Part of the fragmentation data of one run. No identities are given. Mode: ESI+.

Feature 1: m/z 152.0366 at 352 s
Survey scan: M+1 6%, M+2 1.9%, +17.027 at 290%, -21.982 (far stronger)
107.0770:12 106.0672:6 85.0289:6 84.0469:100 56.0502:19 41.0387:6

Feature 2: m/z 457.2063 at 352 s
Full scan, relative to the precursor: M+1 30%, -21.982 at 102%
385.9500:33 361.0180:33 358.1425:100 340.9131:33 337.1609:67 333.0575:67 331.9581:33 307.0237:33 292.0204:33 289.0524:67 284.1797:33 266.1660:33 257.1053:33 247.7943:33 243.1133:33 222.7523:33 191.0503:67 147.0778:33 143.0359:33 123.0562:33 90.8948:33 82.9911:33

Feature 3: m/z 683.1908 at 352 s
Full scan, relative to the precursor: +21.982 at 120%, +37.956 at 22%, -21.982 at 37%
683.1812:100 676.1794:30 537.1293:92 529.1693:30 527.1572:30 515.1359:61 513.1506:30 457.2088:30 350.9001:15 347.0985:15 346.7896:15 346.0912:30 345.0958:15 343.9793:15 326.1102:15 304.1419:15 251.8370:15 207.0217:30 192.0500:15 103.1080:15 100.8754:15 100.0584:15

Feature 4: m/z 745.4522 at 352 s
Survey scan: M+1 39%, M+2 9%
745.4538:100

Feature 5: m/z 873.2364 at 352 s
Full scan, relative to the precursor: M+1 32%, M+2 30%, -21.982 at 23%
745.4576:100

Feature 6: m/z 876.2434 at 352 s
876.2397:75 873.2637:100 730.1541:75 727.1381:100 705.1861:50 689.1891:50 608.0558:25 594.5539:25 573.7736:25 571.1509:25 568.3230:25 549.9433:25 546.7216:25 543.1358:50 513.2717:25 512.4696:25 361.0180:25 360.9059:25 349.9162:25 330.1222:25 281.8981:25 150.0050:25

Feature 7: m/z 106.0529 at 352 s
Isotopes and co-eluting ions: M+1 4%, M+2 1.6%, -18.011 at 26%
60.0467:100 43.0193:8 42.0359:93

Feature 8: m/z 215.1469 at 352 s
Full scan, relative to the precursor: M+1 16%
215.1458:4 84.0469:100 56.0502:12

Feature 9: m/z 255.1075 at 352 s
123.0593:100 106.0296:7

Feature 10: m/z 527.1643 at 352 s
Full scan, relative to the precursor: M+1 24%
527.1668:17 381.0841:13 359.1060:100 191.0464:76

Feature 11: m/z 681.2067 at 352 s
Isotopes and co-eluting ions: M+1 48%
681.2100:26 673.2408:6 549.1526:6 543.1260:6 535.1345:16 527.1604:43 513.1506:100 460.1133:6 381.0978:8 367.0646:6 359.1033:43 345.0905:22 191.0444:31

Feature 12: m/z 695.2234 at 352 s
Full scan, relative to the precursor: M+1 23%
695.2234:23 549.1559:13 527.1636:100 381.0814:5 359.1086:22

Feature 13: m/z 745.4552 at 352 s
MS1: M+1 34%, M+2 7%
745.4500:100

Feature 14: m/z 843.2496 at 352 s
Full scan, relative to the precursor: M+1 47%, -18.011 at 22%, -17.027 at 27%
745.4500:100

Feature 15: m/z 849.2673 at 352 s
849.2767:100 843.4097:7 789.4197:27 717.2017:7 703.2095:24 697.2073:7 695.2198:10 689.2039:7 681.2026:42 675.2077:7 535.1378:7 527.1604:53 513.1443:49 381.0786:3 359.1086:7 345.0984:3 325.3239:3 234.1648:3 191.0464:3 186.8333:3 104.1208:3 85.0872:3

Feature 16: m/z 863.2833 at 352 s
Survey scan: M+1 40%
863.2753:100 746.4479:6 717.1942:32 695.2161:57 527.1604:86

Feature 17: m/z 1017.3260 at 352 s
1017.3171:100 957.4902:7 885.2653:4 871.6821:4 871.2672:16 863.2918:25 849.2726:21 717.2130:9 703.1797:4 695.2198:20 681.2063:17 527.1572:18 522.2704:2 513.1443:4 467.3949:2 454.0051:2 432.3208:2 429.1445:2 412.8616:2 382.8529:2 359.1060:2 156.0337:2

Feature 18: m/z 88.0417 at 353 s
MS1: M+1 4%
81.9918:14 81.0477:14 80.0752:14 73.0841:14 72.0486:14 70.0302:14 68.9711:14 63.9031:14 62.9350:14 61.8958:14 61.0507:14 60.0511:17 57.9088:14 54.0556:14 49.0324:14 45.9948:14 44.9995:17 44.0542:17 43.9172:14 43.0194:34 42.0360:100 41.0235:17

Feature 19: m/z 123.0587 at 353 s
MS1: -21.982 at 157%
123.0610:5 82.0541:5 80.0500:30 78.0384:11 53.0395:9 42.0342:100 41.0271:18

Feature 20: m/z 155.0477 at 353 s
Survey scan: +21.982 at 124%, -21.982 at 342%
134.0972:50 109.0537:50 82.0681:100 81.0464:100 80.0538:50 78.9973:43 78.0359:50 76.0622:43 72.9376:43 70.9790:43 70.0420:43 68.9734:43 67.0863:43 64.0515:43 63.9436:43 61.0375:43 60.0109:43 56.9620:43 55.0531:43 54.0370:43 43.0526:43 42.0333:43

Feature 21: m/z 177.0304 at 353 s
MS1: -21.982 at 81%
159.0254:33 149.0977:33 135.0183:33 134.0989:100 116.9297:29 109.0243:33 108.0755:29 72.0772:29 70.0667:33 62.9852:33 58.9972:29 56.9312:33 54.9958:29 54.0308:33 51.9601:29 49.9727:29 49.0156:29 47.9841:29 46.0358:29 45.0542:29 42.9180:33 42.0333:29

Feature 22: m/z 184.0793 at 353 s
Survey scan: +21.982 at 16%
184.0813:5 166.0720:5 125.0033:99 111.0055:4 104.1108:7 98.9860:51 86.0975:100 82.9976:5 80.9769:4 71.0749:26 60.0816:19 58.0651:4 56.0503:4 45.0334:13

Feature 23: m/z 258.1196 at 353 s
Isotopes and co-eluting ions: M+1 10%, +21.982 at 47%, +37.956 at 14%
184.0775:28 166.0648:5 125.0033:30 104.1094:100 98.9776:7 86.0975:38 60.0816:14

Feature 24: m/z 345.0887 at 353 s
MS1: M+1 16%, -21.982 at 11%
191.0466:91 189.0414:8 183.8964:4 177.0284:100 175.1244:4 173.0403:4 160.0070:4 159.0219:4 158.0946:4 143.9991:4 143.1235:8 125.0033:8 115.0906:4 104.9975:4 104.1094:17 98.9776:4 96.1045:4 86.1015:4 72.0915:4 70.0725:4 60.0816:4 55.9178:4

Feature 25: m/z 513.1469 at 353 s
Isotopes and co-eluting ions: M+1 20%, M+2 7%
513.1544:22 381.0845:8 367.0784:11 359.1010:40 345.0883:73 191.0466:100 177.0303:31

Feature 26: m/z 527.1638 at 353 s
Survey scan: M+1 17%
527.1609:18 381.0872:14 359.1063:100 191.0466:54

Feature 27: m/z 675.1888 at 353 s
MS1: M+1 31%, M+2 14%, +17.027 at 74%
675.1864:79 543.1298:27 529.1116:64 528.1455:14 527.1738:27 521.1378:27 511.1284:21 509.6076:14 507.1297:98 381.0872:14 361.0531:14 359.1036:100 350.0139:7 349.0443:14 346.0811:7 339.0942:7 308.0665:7 192.1242:7 191.0427:47 164.1272:7 61.8870:7 49.0422:7

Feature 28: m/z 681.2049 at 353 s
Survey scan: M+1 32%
681.2143:40 675.2156:5 673.2415:5 549.1531:5 546.0618:5 543.1330:7 535.1253:14 527.1705:43 513.1479:100 507.1392:5 419.0502:5 381.0817:7 359.1089:17 352.0413:7 345.0883:27 334.0460:7 191.0524:7 177.0378:5

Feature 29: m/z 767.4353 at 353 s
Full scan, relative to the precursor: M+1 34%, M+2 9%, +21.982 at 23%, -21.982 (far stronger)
767.4357:100 749.4273:1

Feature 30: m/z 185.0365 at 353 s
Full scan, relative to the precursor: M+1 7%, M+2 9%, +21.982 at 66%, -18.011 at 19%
127.9780:25 126.0047:25 125.0065:50 124.0154:75 116.0924:25 113.9806:25 111.0958:25 110.9847:25 109.9979:25 106.0731:21 102.9697:100 102.0122:25 98.9902:50 97.9929:50 96.9980:50 96.0150:50 87.1020:100 84.0843:25 67.9826:50 61.0880:25 56.9704:100 45.0353:25

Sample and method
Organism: Homo sapiens
Instrument: ABI Sciex 6600 TripleTOF
Sample: genotype: wild type; strain: MCF-7; material: breast cancer cells; chromatography: Reversed phase; ACQUITY UPLC BEH Amide (100 x 2.1mm,1.7um)
Data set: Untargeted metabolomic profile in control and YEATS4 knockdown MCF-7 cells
